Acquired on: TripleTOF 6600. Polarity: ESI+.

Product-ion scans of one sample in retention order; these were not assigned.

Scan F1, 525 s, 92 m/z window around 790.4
182.078:91 187.141:94 215.136:84 283.126:298 316.184:94 328.110:162 411.256:79 475.178:102 546.213:157 629.251:86 647.262:164 680.392:94 698.402:142 810.323:133 826.459:178 827.455:95 828.336:999 829.340:426 830.341:93 844.472:324 845.477:118 956.396:104

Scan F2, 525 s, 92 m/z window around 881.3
182.080:219 187.141:772 215.135:484 283.127:412 298.172:299 316.182:378 411.255:183 826.463:185 828.333:209 850.319:599 851.322:246 855.378:999 855.880:894 856.382:480 858.383:516 858.882:455 859.394:185 866.369:183 978.376:201 1178.484:272 1193.561:275 1194.554:193

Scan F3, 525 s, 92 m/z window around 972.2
263.133:263 412.180:242 439.141:672 558.215:399 586.214:319 615.132:342 675.265:269 775.321:340 800.279:319 803.761:266 808.276:347 821.257:386 822.678:332 857.201:257 921.343:285 934.524:536 938.376:619 939.391:442 956.395:999 957.387:368 965.533:263 1009.578:358

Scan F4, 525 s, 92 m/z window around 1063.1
546.219:618 779.673:636 880.895:839 889.704:870 892.650:680 914.670:827 946.591:729 950.978:894 951.006:590 951.419:731 951.989:900 961.956:848 1040.501:588 1044.579:707 1053.463:710 1067.488:893 1068.509:596 1070.481:835 1081.579:659 1092.048:662 1092.559:753 1103.535:999

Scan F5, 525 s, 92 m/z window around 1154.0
205.091:443 695.248:439 788.274:446 803.376:450 826.463:500 828.323:479 850.369:706 907.208:820 912.569:548 917.110:573 994.389:668 997.479:454 1010.559:577 1041.143:439 1100.494:502 1115.462:505 1155.596:720 1156.604:999 1182.552:650 1185.517:599 1185.657:469 1199.580:472

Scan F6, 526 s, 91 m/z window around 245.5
137.961:362 141.956:458 149.020:654 182.959:672 205.080:401 207.030:427 208.941:320 214.912:488 217.103:421 223.061:999 223.985:741 230.887:473 236.829:304 239.086:313 246.859:891 258.884:338 267.061:280 269.954:898 271.954:832 279.156:751 281.050:496 287.887:237

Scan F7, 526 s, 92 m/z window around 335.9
214.915:54 236.830:63 246.860:75 258.861:63 259.867:77 272.874:65 277.858:66 281.048:999 282.049:261 283.043:138 295.891:56 297.078:660 298.081:203 299.055:65 299.073:161 300.870:80 301.138:398 308.086:84 313.906:141 318.887:68 355.068:66 371.100:110

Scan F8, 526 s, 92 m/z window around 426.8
187.141:358 201.142:396 215.135:387 371.792:668 372.796:322 393.295:477 402.251:289 404.796:460 408.787:322 413.802:296 429.080:364 430.884:324 441.800:603 442.799:544 445.119:336 445.791:646 449.788:999 453.784:306 467.778:474 474.201:502 609.741:310 610.259:415

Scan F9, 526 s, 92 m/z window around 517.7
120.079:218 182.079:739 187.141:457 215.136:295 283.125:328 371.792:319 441.800:983 442.797:415 443.798:327 445.792:999 446.794:277 449.787:322 459.808:228 557.937:219 565.260:176 565.603:252 565.929:214 585.320:196 828.337:652 829.338:259 844.472:195 850.316:188

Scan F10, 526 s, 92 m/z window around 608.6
101.069:80 120.079:83 136.073:186 165.053:116 182.078:366 187.142:999 188.144:124 215.137:353 283.125:210 564.588:62 564.921:59 570.593:93 570.924:88 605.264:65 714.310:74 748.311:622 748.813:439 749.318:202 749.812:60 764.855:72 767.286:57 850.321:110

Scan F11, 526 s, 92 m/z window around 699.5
120.078:999 166.082:403 187.139:153 233.160:185 294.179:195 313.151:418 493.191:181 522.288:191 601.773:746 602.265:328 602.282:170 602.767:159 725.377:173 850.386:313 868.401:324 997.452:161 1053.486:154 1070.494:286 1071.488:182 1105.477:192 1180.530:159 1181.551:177

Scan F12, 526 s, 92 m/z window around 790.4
182.079:97 187.140:86 215.136:93 283.125:304 316.182:94 328.111:142 411.256:86 475.180:87 546.217:164 567.310:90 629.255:82 647.262:146 680.390:97 698.402:154 810.327:151 826.461:151 828.336:999 829.342:452 830.343:126 844.471:258 845.479:127 956.398:100

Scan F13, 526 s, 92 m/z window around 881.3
182.079:237 187.142:903 215.136:638 283.125:492 298.173:361 316.186:442 411.252:205 698.400:165 826.461:171 844.466:213 850.319:637 851.320:310 855.385:999 855.885:747 856.377:361 858.387:491 858.894:386 859.389:174 978.373:188 1178.483:262 1179.506:258 1193.558:301

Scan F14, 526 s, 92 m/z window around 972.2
263.136:676 439.146:920 615.138:601 667.615:548 739.694:557 800.345:558 808.240:798 816.778:650 826.545:610 830.273:655 840.254:571 863.356:623 867.771:580 934.530:556 938.368:697 938.413:697 939.376:999 953.447:609 956.384:678 960.417:658 965.576:707 966.552:565

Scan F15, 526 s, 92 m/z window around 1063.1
405.213:225 671.316:221 768.380:273 819.558:235 851.442:278 856.474:192 873.462:194 885.913:254 891.235:196 893.480:216 918.499:269 927.185:260 929.705:230 950.984:591 951.494:999 956.428:264 962.513:245 983.546:227 1004.446:208 1091.517:195 1103.036:196 1103.558:262

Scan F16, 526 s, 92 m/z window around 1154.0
136.074:469 844.701:619 870.725:465 900.348:520 905.323:712 920.333:430 936.388:434 964.189:441 964.631:441 983.527:519 985.473:446 986.412:446 1010.597:552 1037.508:457 1111.516:999 1129.470:742 1155.582:804 1155.613:590 1156.605:799 1156.660:537 1157.600:563 1178.616:596

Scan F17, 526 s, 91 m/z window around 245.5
137.960:262 141.955:422 149.020:498 182.959:899 190.933:323 205.082:297 207.029:416 208.941:263 214.913:416 217.104:412 223.061:999 223.985:586 230.886:430 239.087:314 246.859:827 258.882:291 267.061:299 269.956:977 271.953:999 279.156:602 281.046:389 287.886:229

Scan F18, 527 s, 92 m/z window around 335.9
236.831:73 246.858:89 258.860:105 272.878:108 277.858:105 281.048:999 282.046:261 283.049:137 297.079:690 298.079:165 299.069:233 300.876:104 301.136:413 301.882:65 302.141:76 308.083:128 313.899:147 317.190:69 318.882:72 354.929:69 355.061:60 371.096:89

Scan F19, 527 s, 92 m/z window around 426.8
187.143:357 203.099:298 363.790:426 371.789:297 375.793:305 392.825:274 393.298:303 399.176:399 400.799:281 404.795:521 413.798:280 414.832:295 421.322:347 430.882:306 431.815:414 441.804:999 445.793:783 447.789:297 449.788:719 453.785:294 609.751:352 610.753:287

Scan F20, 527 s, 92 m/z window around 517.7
120.080:163 182.078:392 187.142:288 215.137:162 283.123:153 371.790:282 404.785:132 439.804:158 441.800:959 442.800:359 443.799:285 445.793:999 446.794:287 447.795:128 449.790:317 459.809:213 463.798:150 482.827:174 647.264:118 828.346:302 829.339:123 844.478:151

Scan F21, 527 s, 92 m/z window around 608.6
101.068:77 120.078:108 136.073:168 165.054:107 182.079:392 187.142:999 188.144:76 215.135:297 283.128:193 498.199:74 578.304:77 589.283:71 597.285:76 605.270:73 697.788:53 741.315:56 748.317:478 748.817:331 749.312:86 749.821:62 767.290:71 850.315:131

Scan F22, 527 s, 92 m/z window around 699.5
120.079:999 133.041:194 166.084:462 233.162:355 245.181:206 261.155:241 294.176:212 313.150:400 522.281:195 601.765:781 602.264:361 641.655:219 641.983:245 659.266:195 829.406:209 850.390:380 868.398:436 869.409:240 1015.464:331 1052.484:345 1070.499:322 1105.465:277

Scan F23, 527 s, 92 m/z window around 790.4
120.078:99 182.080:127 187.142:104 283.126:376 298.170:106 328.112:183 546.217:197 567.308:104 629.251:112 647.262:182 680.390:116 698.406:185 716.417:115 808.455:100 810.326:170 826.463:284 827.457:146 828.337:999 829.340:435 830.342:148 844.473:296 845.476:160

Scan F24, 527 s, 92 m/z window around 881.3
182.080:208 187.140:999 215.137:599 283.128:639 298.172:449 316.184:377 411.254:200 523.212:223 828.331:327 850.322:575 851.330:352 855.371:724 855.895:498 856.385:239 858.397:464 858.883:390 979.426:195 1178.500:460 1179.485:197 1179.527:179 1193.557:269 1194.574:190

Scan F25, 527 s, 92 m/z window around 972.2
283.141:527 439.133:590 731.225:435 745.440:659 753.465:574 759.309:443 759.498:554 776.498:493 783.462:450 794.629:476 809.512:503 822.260:645 827.685:624 857.707:494 861.764:566 928.514:441 938.386:616 952.529:447 956.404:696 965.545:999 966.553:550 1147.098:436

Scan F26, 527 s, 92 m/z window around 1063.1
274.122:317 405.224:321 619.337:397 750.356:335 833.400:369 865.455:423 873.474:314 896.427:319 901.357:335 950.968:393 951.000:523 951.481:999 951.516:312 951.991:410 952.988:361 978.480:333 1035.514:325 1039.553:309 1040.475:360 1042.512:309 1043.515:309 1093.045:457

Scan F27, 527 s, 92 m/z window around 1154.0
829.634:508 851.674:457 854.498:516 863.405:460 868.435:578 872.522:463 880.423:523 884.485:612 906.576:531 926.408:656 941.584:481 943.487:903 952.377:907 957.427:667 996.350:495 1000.347:558 1001.483:558 1069.472:513 1113.534:784 1145.508:597 1155.613:999 1156.588:799

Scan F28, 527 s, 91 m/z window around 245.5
137.960:203 141.956:329 149.021:367 182.960:585 205.082:253 207.028:338 208.941:219 214.914:268 217.103:389 223.061:712 223.986:542 230.889:279 239.084:290 246.862:474 258.881:215 267.058:206 269.956:999 271.953:805 273.951:190 277.859:172 279.155:323 281.047:332

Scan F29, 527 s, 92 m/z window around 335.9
214.916:64 236.830:63 246.860:87 254.866:68 272.874:78 277.857:99 281.047:999 282.048:311 283.047:180 290.890:66 297.079:799 298.081:227 299.067:296 300.876:124 301.137:413 308.087:123 313.902:188 331.913:65 341.896:60 355.065:99 371.094:132 371.311:69

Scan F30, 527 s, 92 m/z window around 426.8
330.790:474 363.786:438 385.810:457 392.808:422 399.345:477 404.790:603 413.806:727 414.805:508 421.325:408 430.888:447 432.880:525 434.876:367 441.796:829 442.803:433 443.812:440 445.112:419 445.789:673 449.779:999 459.811:369 474.202:396 609.741:589 610.257:483

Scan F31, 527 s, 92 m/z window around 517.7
120.078:85 182.079:156 187.140:78 371.792:274 372.794:87 404.792:109 413.804:75 417.797:89 439.799:77 441.796:999 442.796:341 443.803:316 444.801:67 445.793:954 446.791:265 447.796:210 449.786:300 459.805:147 463.800:129 482.821:168 486.823:120 828.336:128

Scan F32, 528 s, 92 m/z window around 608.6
101.069:107 120.080:112 136.074:229 182.079:492 187.142:999 215.136:266 244.168:98 283.126:251 355.066:128 441.801:119 570.920:140 578.302:133 582.271:105 589.286:171 597.277:193 605.271:141 734.811:100 748.314:460 748.812:174 749.328:181 750.319:157 895.445:165

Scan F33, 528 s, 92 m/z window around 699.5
120.079:999 166.082:351 233.162:511 261.156:399 313.150:351 493.185:253 522.290:240 601.767:554 602.269:245 641.996:265 748.878:286 749.382:296 767.350:303 784.383:244 829.402:235 850.400:261 868.407:251 959.468:228 961.983:307 962.480:366 962.969:236 1052.513:248

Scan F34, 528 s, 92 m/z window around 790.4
120.077:105 182.080:79 215.134:98 283.126:292 298.172:79 316.186:97 328.108:110 411.259:85 546.215:157 585.313:78 647.259:120 680.383:80 698.397:163 699.407:94 716.412:94 810.327:152 826.463:154 828.335:999 829.338:381 830.347:109 844.473:229 845.481:119

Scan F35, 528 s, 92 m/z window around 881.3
120.079:333 182.081:325 187.140:999 215.136:640 283.127:630 298.169:505 411.265:347 468.274:320 642.334:360 828.333:711 847.353:323 850.313:679 855.377:897 855.871:507 858.423:367 874.355:303 978.372:330 980.406:285 1091.472:433 1178.523:342 1196.583:296 1197.523:345

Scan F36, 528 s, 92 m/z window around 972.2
136.073:479 138.055:451 279.139:522 439.138:468 699.618:472 758.520:664 768.336:495 784.552:500 785.599:450 788.564:677 794.540:453 798.565:505 802.385:607 812.528:585 821.523:461 834.364:774 844.404:675 855.705:679 965.555:999 1017.524:513 1069.567:526 1150.767:545

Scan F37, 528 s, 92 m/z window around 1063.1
233.161:383 405.212:399 624.355:393 699.348:370 767.415:549 784.372:441 799.429:363 819.428:434 829.396:370 843.502:440 869.369:378 878.467:380 895.457:401 950.968:629 950.994:970 951.484:999 951.985:753 952.491:504 961.982:398 962.481:506 963.455:507 1103.529:503

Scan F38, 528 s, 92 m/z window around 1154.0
263.133:280 814.547:362 824.533:364 827.304:298 837.328:467 896.444:483 910.424:278 910.944:383 924.473:280 958.437:321 974.474:324 1003.409:292 1012.599:330 1021.342:276 1067.460:339 1111.519:346 1114.418:289 1155.603:999 1157.603:314 1177.579:376 1180.552:297 1198.600:399

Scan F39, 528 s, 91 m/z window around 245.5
141.955:229 149.020:404 182.959:471 190.938:197 205.083:385 207.029:230 208.942:185 214.915:203 217.103:307 223.062:637 223.987:490 225.054:166 230.889:238 239.086:320 246.858:452 258.885:155 267.060:239 269.955:999 271.953:822 273.949:193 279.156:433 281.048:394

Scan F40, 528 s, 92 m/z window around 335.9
236.831:69 246.864:103 254.866:77 258.860:138 272.876:169 277.859:84 281.047:999 282.047:285 283.050:147 297.078:739 298.079:150 299.057:101 299.075:169 300.870:101 301.138:483 308.085:132 313.903:175 318.888:71 341.903:76 355.068:81 371.098:107 371.310:70

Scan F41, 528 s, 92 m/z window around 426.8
214.911:261 318.793:368 341.025:307 371.795:389 385.807:289 388.184:271 393.294:430 393.835:292 399.184:310 399.340:268 399.802:283 404.788:365 410.170:427 413.804:440 429.085:348 430.884:366 432.883:262 441.796:677 445.794:813 449.787:999 474.198:268 610.250:265

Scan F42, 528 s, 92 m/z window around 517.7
182.077:84 359.787:57 371.795:265 400.794:53 404.788:95 439.800:129 441.797:999 442.799:369 443.800:297 445.794:960 446.791:207 447.798:161 449.784:360 450.789:67 458.825:63 459.805:114 460.806:70 463.803:105 482.828:171 483.823:69 484.826:65 486.814:161

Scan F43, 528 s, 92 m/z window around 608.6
120.078:148 182.081:340 187.142:999 215.138:362 283.126:311 355.067:179 443.743:165 484.727:210 521.763:161 528.688:149 542.751:178 558.725:189 565.237:163 578.310:206 578.795:165 586.715:157 589.314:171 748.315:322 748.806:463 767.348:169 895.452:234 913.466:156

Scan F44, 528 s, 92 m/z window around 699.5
120.078:999 166.083:313 233.160:753 245.182:352 261.159:618 313.157:318 405.215:335 493.190:322 601.769:599 602.269:264 641.981:252 642.016:259 642.330:366 680.397:276 710.817:293 748.883:284 767.352:340 829.389:254 868.412:347 885.440:274 961.978:377 1070.504:334

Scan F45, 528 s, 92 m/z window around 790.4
120.078:171 136.072:168 182.082:133 187.140:141 283.125:351 298.175:128 302.151:161 328.112:172 411.262:154 546.219:328 647.265:301 698.415:213 716.411:159 808.448:144 810.327:183 826.466:312 828.335:999 828.379:224 829.352:508 844.469:313 845.474:191 1172.592:160

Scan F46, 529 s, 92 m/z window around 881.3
120.077:464 187.140:869 215.136:627 283.130:999 298.175:619 316.185:667 546.207:543 680.391:586 713.363:508 792.415:476 803.510:599 816.567:453 844.478:415 850.319:863 851.322:632 855.362:691 855.414:464 855.877:756 858.885:526 888.372:457 978.372:463 1103.502:456

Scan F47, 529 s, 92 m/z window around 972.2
120.078:656 227.101:882 281.119:691 456.227:682 696.331:842 722.609:643 728.570:646 734.515:721 739.531:796 742.538:652 759.614:806 789.524:785 829.518:613 832.481:614 834.469:999 858.386:623 913.466:723 914.446:724 921.417:807 938.398:734 1025.456:681 1067.548:782

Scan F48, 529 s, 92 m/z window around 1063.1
405.212:209 526.216:198 699.371:183 749.900:227 767.357:393 784.370:233 850.625:202 854.554:182 864.481:204 877.403:205 882.619:185 884.435:206 896.472:404 930.447:190 950.982:607 951.046:363 951.488:999 1027.515:311 1042.485:179 1093.051:206 1103.555:437 1111.508:185

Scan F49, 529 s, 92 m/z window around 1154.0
441.803:353 773.402:420 790.493:566 871.475:397 891.557:351 897.478:402 906.426:455 929.439:410 930.485:410 935.391:411 935.421:411 953.320:363 954.431:363 976.511:367 977.441:368 980.458:526 1004.421:479 1021.550:429 1039.526:433 1155.594:999 1156.612:685 1180.568:433

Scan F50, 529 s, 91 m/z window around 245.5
137.961:175 141.955:266 149.020:297 182.959:500 190.938:199 205.082:280 207.030:273 214.913:255 217.104:283 219.894:157 223.062:744 223.983:476 230.886:229 239.085:210 246.858:532 258.886:175 267.057:233 269.956:999 271.953:776 273.949:197 279.155:481 281.047:377

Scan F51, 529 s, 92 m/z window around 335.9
246.858:91 258.865:101 259.863:71 272.875:130 277.859:65 281.047:999 282.049:291 283.046:200 295.878:67 297.079:702 298.081:180 299.064:251 300.871:101 301.139:421 302.140:59 303.881:59 308.086:136 313.902:199 318.882:95 355.063:128 371.096:100 371.314:64

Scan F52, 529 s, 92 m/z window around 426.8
132.098:415 255.194:327 341.016:346 371.791:764 385.805:320 388.183:351 392.809:312 399.340:394 404.788:425 410.165:793 413.803:505 421.324:515 430.888:456 432.888:358 441.791:367 441.809:507 443.798:351 445.119:407 445.790:827 447.796:315 449.789:999 450.785:429

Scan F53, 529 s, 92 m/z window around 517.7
371.794:320 372.791:69 404.787:85 413.800:83 439.802:169 441.798:999 442.799:408 443.799:322 444.795:105 445.792:995 446.795:305 447.789:138 449.784:381 450.793:84 453.779:74 459.807:199 460.813:64 463.807:174 464.797:64 482.827:211 483.831:80 486.821:141

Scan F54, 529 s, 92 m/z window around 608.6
136.074:370 182.079:576 187.141:999 215.136:433 355.066:447 441.800:453 466.664:359 484.718:445 516.719:408 547.668:504 553.710:486 554.726:465 560.719:425 578.304:622 578.804:486 589.297:663 642.334:364 748.300:491 748.832:393 749.309:602 767.340:423 850.332:380

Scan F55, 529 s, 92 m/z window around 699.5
120.079:999 133.039:346 166.084:378 233.163:719 245.183:407 261.156:732 405.212:411 493.191:302 601.773:329 613.672:267 654.271:270 699.843:295 748.876:361 767.351:463 784.370:272 828.891:327 829.406:422 879.452:397 950.989:313 961.980:519 962.465:480 1028.504:312

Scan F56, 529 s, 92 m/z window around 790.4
120.078:218 136.074:205 283.124:433 328.113:182 475.179:224 546.214:249 616.637:190 629.265:217 693.467:202 698.393:181 711.636:172 797.399:194 810.342:212 811.332:207 826.461:301 828.334:999 829.339:503 844.467:361 845.287:176 931.445:185 1062.472:210 1175.594:290

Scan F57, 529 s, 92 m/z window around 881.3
120.077:819 187.140:744 215.138:800 283.131:787 411.256:652 475.174:659 616.606:629 681.648:891 684.608:791 710.588:650 765.303:620 848.360:852 850.320:995 855.873:656 855.912:713 857.408:999 858.395:685 864.447:602 876.346:606 878.435:722 1064.468:859 1185.542:604

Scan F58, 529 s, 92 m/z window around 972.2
120.078:541 227.106:517 280.162:811 341.178:597 757.326:556 758.569:556 783.486:960 803.446:601 810.394:517 815.584:519 818.421:808 821.529:520 827.457:580 832.426:699 847.555:999 850.419:706 861.278:533 885.460:571 895.453:574 924.398:737 1074.530:529 1169.600:518

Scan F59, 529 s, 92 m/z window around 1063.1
405.210:274 642.341:215 767.343:378 785.532:255 801.343:240 829.376:209 870.388:215 892.381:271 895.406:317 897.932:218 914.432:211 920.487:276 930.421:203 950.991:661 951.492:999 951.987:522 953.011:187 961.374:225 961.969:357 1021.480:271 1092.577:260 1103.039:221

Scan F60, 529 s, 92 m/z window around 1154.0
785.044:463 791.325:465 832.375:477 857.535:484 874.482:489 883.450:546 916.463:445 916.552:445 932.505:757 933.309:505 957.412:710 967.363:514 980.335:460 981.439:863 995.396:811 1008.532:583 1009.487:642 1045.444:535 1087.526:454 1155.578:437 1155.599:999 1179.601:568
